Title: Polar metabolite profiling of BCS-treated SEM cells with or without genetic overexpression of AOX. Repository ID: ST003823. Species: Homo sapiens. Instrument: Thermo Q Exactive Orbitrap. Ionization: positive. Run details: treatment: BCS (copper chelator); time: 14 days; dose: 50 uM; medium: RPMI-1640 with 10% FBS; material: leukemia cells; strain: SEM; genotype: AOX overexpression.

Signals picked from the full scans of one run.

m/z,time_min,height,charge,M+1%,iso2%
293.174,9.61,5.9e4,-,-,-
195.002,9.61,5.8e4,-,-,-
71.085,9.61,5.6e4,-,-,-
156.102,9.61,5.1e4,-,-,-
128.107,9.61,4.9e4,-,-,-
97.076,9.61,4.5e4,-,-,-
198.052,9.64,1.3e5,-,-,-
89.107,9.64,1.2e5,-,-,-
227.102,9.64,1.1e5,-,-,-
250.050,9.64,1.1e5,-,-,-
252.082,9.64,1.1e5,-,-,-
122.071,9.64,1.1e5,-,-,-
85.052,9.64,1.1e5,-,-,-
540.043,9.64,8.8e4,-,-,-
758.211,9.64,8.6e4,1,57,-
87.104,9.64,8.5e4,-,-,-
245.112,9.64,8.0e4,-,-,-
363.170,9.64,7.6e4,-,-,-
115.075,9.64,6.7e4,-,-,-
214.099,9.64,6.5e4,-,-,-
173.164,9.64,6.3e4,-,-,-
200.164,9.64,6.1e4,-,-,-
144.102,9.64,5.0e4,-,-,-
242.076,9.66,1.9e5,-,-,-
244.165,9.66,1.5e5,-,-,-
87.091,9.66,1.4e5,-,-,-
233.174,9.66,1.2e5,-,-,-
178.023,9.66,1.2e5,-,-,-
202.180,9.66,1.1e5,-,-,-
228.231,9.66,8.5e4,-,-,-
184.180,9.66,8.4e4,-,-,-
144.047,9.66,7.8e4,-,-,-
359.146,9.66,6.3e4,-,-,-
147.168,9.66,6.3e4,-,-,-
169.122,9.66,5.1e4,-,-,-
538.133,9.69,3.0e5,-,-,-
194.084,9.69,1.3e5,-,-,-
353.106,9.69,1.2e5,-,-,-
353.095,9.69,8.8e4,-,-,-
460.202,9.69,8.5e4,-,-,-
